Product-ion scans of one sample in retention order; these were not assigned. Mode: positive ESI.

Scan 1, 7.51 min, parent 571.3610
(149.0238, 90);(150.0253, 12);(205.0867, 30);(279.1592, 32);(291.1958, 15);
(293.2073, 36);(293.2424, 9);(301.1412, 100);(302.1431, 15);(449.3811, 13)

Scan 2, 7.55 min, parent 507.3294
(132.1071, 15);(146.0726, 12);(206.1893, 12);(228.1103, 12);(255.1709, 12);
(273.0521, 15);(315.2021, 12);(321.2451, 12);(323.2480, 12);(507.3308, 100)

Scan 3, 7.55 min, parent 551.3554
(179.0884, 12);(254.1273, 13);(275.2026, 13);(277.2129, 18);(279.1943, 12);
(301.1414, 49);(302.1518, 14);(304.2666, 16);(450.9350, 14);(551.3527, 100)

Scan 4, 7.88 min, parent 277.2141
(85.0639, 12);(119.0339, 10);(121.0262, 15);(137.0952, 13);(140.8964, 11);
(149.0235, 100);(150.0356, 12);(166.9991, 11);(195.0771, 12);(233.1910, 10)

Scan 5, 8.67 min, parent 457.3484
(99.9354, 12);(121.1009, 12);(124.0876, 11);(142.9851, 12);(185.0209, 11);
(189.1071, 12);(306.9910, 13);(321.2407, 11);(455.3227, 19);(457.3486, 100)

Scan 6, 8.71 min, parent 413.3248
(86.0974, 12);(109.1026, 11);(120.8670, 11);(133.1074, 13);(163.1478, 12);
(205.2056, 16);(229.0929, 13);(231.0974, 11);(365.3019, 11);(413.3254, 100)

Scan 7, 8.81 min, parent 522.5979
(81.0318, 9);(98.9839, 8);(133.1052, 9);(173.0930, 8);(184.0732, 8);
(255.9877, 9);(271.1340, 10);(298.3081, 8);(431.3430, 10);(522.5989, 100)

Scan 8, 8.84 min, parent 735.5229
(82.0747, 9);(98.9146, 8);(114.1383, 8);(184.0723, 41);(185.0772, 9);
(363.2850, 8);(405.3457, 10);(421.2262, 9);(545.3023, 11);(735.5200, 100)

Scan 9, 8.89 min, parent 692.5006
(227.0906, 19);(277.2263, 27);(308.6860, 18);(343.2194, 20);(377.3212, 17);
(419.8242, 19);(455.1658, 18);(481.1584, 21);(689.3218, 17);(692.5009, 100)

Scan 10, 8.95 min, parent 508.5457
(148.9868, 9);(165.1675, 9);(177.0910, 8);(184.0759, 12);(186.1909, 9);
(256.2637, 10);(284.2980, 9);(344.0742, 10);(493.5286, 10);(508.5451, 100)

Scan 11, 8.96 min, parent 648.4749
(221.0062, 35);(241.1130, 29);(264.2682, 29);(280.2697, 28);(331.2614, 32);
(333.2882, 29);(334.2819, 27);(349.0515, 27);(351.2536, 34);(648.4725, 100)

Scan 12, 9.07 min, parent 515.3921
(118.0836, 6);(124.0852, 6);(132.1001, 6);(296.2957, 6);(351.2605, 7);
(366.0200, 7);(459.2499, 7);(512.5686, 8);(513.3835, 8);(515.3914, 100)

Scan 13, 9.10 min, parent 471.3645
(81.0728, 21);(109.0975, 17);(133.0912, 16);(158.9952, 16);(216.0049, 16);
(231.1220, 15);(263.1672, 16);(391.3647, 16);(427.3172, 15);(471.3653, 100)

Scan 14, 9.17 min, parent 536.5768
(215.0508, 15);(298.1670, 13);(301.1469, 14);(305.2727, 14);(357.2655, 14);
(395.0900, 17);(418.6517, 16);(454.5381, 16);(491.3358, 15);(536.5753, 100)

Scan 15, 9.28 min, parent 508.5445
(137.1323, 6);(220.1822, 6);(246.0650, 6);(256.2944, 6);(257.2588, 8);
(270.3192, 6);(282.3172, 8);(284.2945, 10);(284.3304, 6);(508.5455, 100)

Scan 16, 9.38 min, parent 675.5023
(107.0876, 19);(175.0730, 18);(257.1879, 16);(305.2694, 17);(321.2406, 18);
(347.2878, 23);(349.2949, 19);(362.3052, 19);(381.3048, 19);(675.5022, 100)

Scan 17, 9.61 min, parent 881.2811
(172.1147, 9);(173.1163, 8);(305.9806, 6);(471.1040, 100);(472.1086, 28);
(473.1036, 59);(473.1848, 6);(474.1053, 11);(475.0973, 11);(476.1165, 8)

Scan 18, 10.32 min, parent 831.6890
(152.0643, 13);(154.8221, 14);(184.0730, 100);(185.0799, 14);(354.2285, 13);
(369.1603, 12);(389.2325, 11);(690.6505, 18);(711.3788, 13);(831.6980, 21)

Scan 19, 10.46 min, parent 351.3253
(99.0421, 18);(110.1035, 25);(113.0662, 21);(192.0734, 18);(207.1720, 18);
(233.1846, 18);(247.0784, 19);(248.1670, 18);(284.2946, 100);(349.3163, 19)

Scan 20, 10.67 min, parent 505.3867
(93.0685, 32);(138.1327, 32);(213.1222, 53);(256.2659, 100);(284.2998, 58);
(337.1986, 41);(456.4000, 36);(459.3817, 37);(469.4311, 34);(503.4037, 63)

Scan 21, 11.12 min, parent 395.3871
(120.0837, 60);(123.0600, 58);(133.0936, 64);(134.0992, 100);(135.1025, 55);
(187.1087, 58);(215.1470, 69);(276.1186, 55);(280.0532, 57);(393.3773, 60)

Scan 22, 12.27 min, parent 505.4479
(124.0921, 73);(176.0740, 38);(177.0637, 37);(182.0829, 37);(256.2645, 100);
(268.3037, 40);(285.3139, 41);(460.3120, 43);(472.3351, 47);(478.1026, 39)

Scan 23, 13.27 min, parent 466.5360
(96.9221, 12);(118.0860, 12);(176.0345, 11);(184.0736, 20);(188.8695, 10);
(191.0036, 10);(194.0319, 11);(195.9750, 11);(198.0788, 11);(466.5331, 100)

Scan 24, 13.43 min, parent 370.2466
(124.0865, 100);(125.0807, 10);(135.1146, 9);(149.0667, 11);(248.0858, 10);
(256.9008, 10);(268.2671, 21);(271.1684, 11);(272.1984, 11);(293.8680, 9)

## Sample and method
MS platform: maXis
Study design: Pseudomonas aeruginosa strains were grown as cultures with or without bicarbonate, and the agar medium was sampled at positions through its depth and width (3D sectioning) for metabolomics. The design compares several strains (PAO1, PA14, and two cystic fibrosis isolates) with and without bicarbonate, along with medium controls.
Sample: run type: blank
Data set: Bicarbonate and Pseudomonas 3D
MassIVE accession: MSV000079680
